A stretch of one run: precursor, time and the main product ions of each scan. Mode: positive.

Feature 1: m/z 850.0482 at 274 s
strong (>30%): 807.9984 850.0437
medium (5-30%): 675.9784 809.0031 482.0115 321.7056 411.9680 431.9447 772.5681 173.9967 549.2014 655.9833 840.8667 129.1004

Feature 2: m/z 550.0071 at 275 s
strong (>30%): 526.9930 526.5135 527.4856
medium (5-30%): 531.4968 133.9678 115.9574 339.9429 516.0728 530.6301 508.0120 528.0068 252.9683 335.0966 341.9388

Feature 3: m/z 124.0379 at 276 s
strong (>30%): 124.0380
medium (5-30%): 113.9601
weak (<5%): 84.0644 90.9472 109.9443 101.0076 115.9414 100.0203

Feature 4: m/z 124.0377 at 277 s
strong (>30%): 124.0379
medium (5-30%): 113.9613
weak (<5%): 83.0607 106.0706 117.9440 119.0185 109.9431 80.0144

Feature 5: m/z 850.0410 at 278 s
strong (>30%): 808.0033
medium (5-30%): 809.0013 675.9898 655.9734 523.9456 729.4202 705.4457 705.8067 646.7938 192.9490 279.1202 507.1264 110.0701 761.2892

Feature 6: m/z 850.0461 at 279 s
strong (>30%): 808.0020
medium (5-30%): 850.0466 319.9314 692.5376 808.9966 451.9545 583.9732 594.8544 347.0976 809.9999 368.9698 535.7899
weak (<5%): 431.9388 693.4186

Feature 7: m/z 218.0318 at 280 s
strong (>30%): 116.9908 195.0207 159.0008 122.9774 123.1177 140.0068 158.0094 213.9648 164.0789 207.0415 149.0588 133.9509 199.9313 176.9985

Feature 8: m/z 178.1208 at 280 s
strong (>30%): 178.1195
medium (5-30%): 116.9852 119.0454 91.0529 166.0501 168.0711 159.0041 131.0830 98.9722 130.9971 126.0259
weak (<5%): 154.8935 136.9282 146.0661

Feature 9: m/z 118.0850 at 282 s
strong (>30%): 118.0846
medium (5-30%): 98.9721 95.0823 115.0516

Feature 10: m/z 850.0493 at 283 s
strong (>30%): 808.0078 850.0442
medium (5-30%): 675.9756 809.0092 563.9665 846.3251 583.9662 544.7289 456.2992 444.0772 411.9080 451.9441 451.9909 359.9376

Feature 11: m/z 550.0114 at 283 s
strong (>30%): 526.9927 519.4797 526.5048
medium (5-30%): 527.9890 526.9475 115.9579 129.1054 357.9734 528.9921 245.0652 363.9733 527.4885 528.4948 532.4942

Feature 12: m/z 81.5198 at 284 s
strong (>30%): 79.0162
medium (5-30%): 79.4585 79.2251 79.1484 79.8486

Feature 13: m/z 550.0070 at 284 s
strong (>30%): 526.9973 519.5012 115.9615
medium (5-30%): 531.4955 275.9922 547.6946 368.9626 532.0015 527.4525 527.9944 537.1022 208.9056 480.0160 537.9829

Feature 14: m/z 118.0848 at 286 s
strong (>30%): 118.0850
medium (5-30%): 115.0540 76.9217 100.0745 98.9778

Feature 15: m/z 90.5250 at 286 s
strong (>30%): 87.0033
medium (5-30%): 77.9973 79.0164 88.0012
weak (<5%): 88.0180

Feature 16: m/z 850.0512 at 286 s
strong (>30%): 807.9977
medium (5-30%): 850.0447 808.9911 675.9791 390.0096 227.9270 451.9506 676.9783 764.0794 575.8600 673.3615 243.0763 727.0682 607.1020

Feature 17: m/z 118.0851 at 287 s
strong (>30%): 118.0834
medium (5-30%): 102.0206 77.9940

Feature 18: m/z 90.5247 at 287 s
strong (>30%): 87.0026 77.9971
medium (5-30%): 88.0222 88.0031 79.0159 82.9949 84.9911

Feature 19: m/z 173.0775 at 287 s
strong (>30%): 173.0767 149.9389 131.9266
medium (5-30%): 132.9556 137.0224 104.0063 145.9863 150.0001 133.9208 131.9075 167.9644 132.0018 152.9932
weak (<5%): 154.9574

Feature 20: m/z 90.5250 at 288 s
strong (>30%): 87.0024
medium (5-30%): 77.9971 88.0210 88.0024

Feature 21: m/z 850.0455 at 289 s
strong (>30%): 807.9968 850.0513 809.0190
medium (5-30%): 523.9650 552.9047 848.0503 175.9918 675.9654 203.1042 443.8876 462.9642 395.2402 723.9464 676.0039

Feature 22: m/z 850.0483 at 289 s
strong (>30%): 807.9999
medium (5-30%): 675.9867 737.1285 814.7596 808.9810 846.6719 299.9308 698.5149 331.6523 700.7377 233.9170 462.8923 807.8420 444.1873

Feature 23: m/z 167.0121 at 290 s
strong (>30%): 84.9582 125.9874
medium (5-30%): 120.0821 143.9972 126.9889 150.9741 149.0805 153.0199 89.0560 123.0865 121.0124 130.0113 131.0705 151.1096

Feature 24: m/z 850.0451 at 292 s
strong (>30%): 808.0029
medium (5-30%): 850.0540 809.0013 675.9769 807.9298 693.9833 523.9708 802.9111 446.1499 724.9278 362.1362 512.9223 847.4968 543.9851

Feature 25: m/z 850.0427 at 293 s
strong (>30%): 808.0000 850.0412
medium (5-30%): 809.0236 675.9479 715.9040 524.9327 463.8871 330.9405 343.9839 591.0598 808.8343 451.9519 541.1440 669.8367

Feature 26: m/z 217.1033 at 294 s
strong (>30%): 217.1039
medium (5-30%): 176.0227 174.9911 155.9726 128.9881 134.9558 171.9725 150.0151 155.0291 131.9711 177.0249 192.9688 211.1443 116.9776

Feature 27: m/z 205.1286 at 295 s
strong (>30%): 205.1277
medium (5-30%): 163.0196 141.0693 117.0703 180.9839 181.9277 183.0250 187.1269 178.0935 146.9155 181.9907 164.9843 164.0164 99.0595

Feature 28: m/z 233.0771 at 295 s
strong (>30%): 132.9621 192.9451 150.9461 160.0135 99.9864 205.0356 162.9387 139.0755 120.9648 173.9541

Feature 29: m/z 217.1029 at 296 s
strong (>30%): 217.1053
medium (5-30%): 152.9398 201.1566 114.1287 157.0195 115.9586 135.1133 128.9838 201.0887 154.9279 196.0078 131.0019 131.0858 175.9620

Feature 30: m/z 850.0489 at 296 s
strong (>30%): 807.9973
medium (5-30%): 850.0434 675.9814 776.7379 808.9951 541.5709 583.9629 581.9282 146.0673 439.4358 676.9866 687.6805 698.7805 836.7003

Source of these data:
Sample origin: Mus musculus
MS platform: Bruker impact HD (Q-TOF)
Study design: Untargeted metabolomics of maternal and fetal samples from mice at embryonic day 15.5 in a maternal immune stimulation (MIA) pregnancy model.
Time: embryonic day 15.5
Title: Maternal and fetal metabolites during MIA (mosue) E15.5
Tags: pregnancy, microbiome, fetomaternal, E15.5
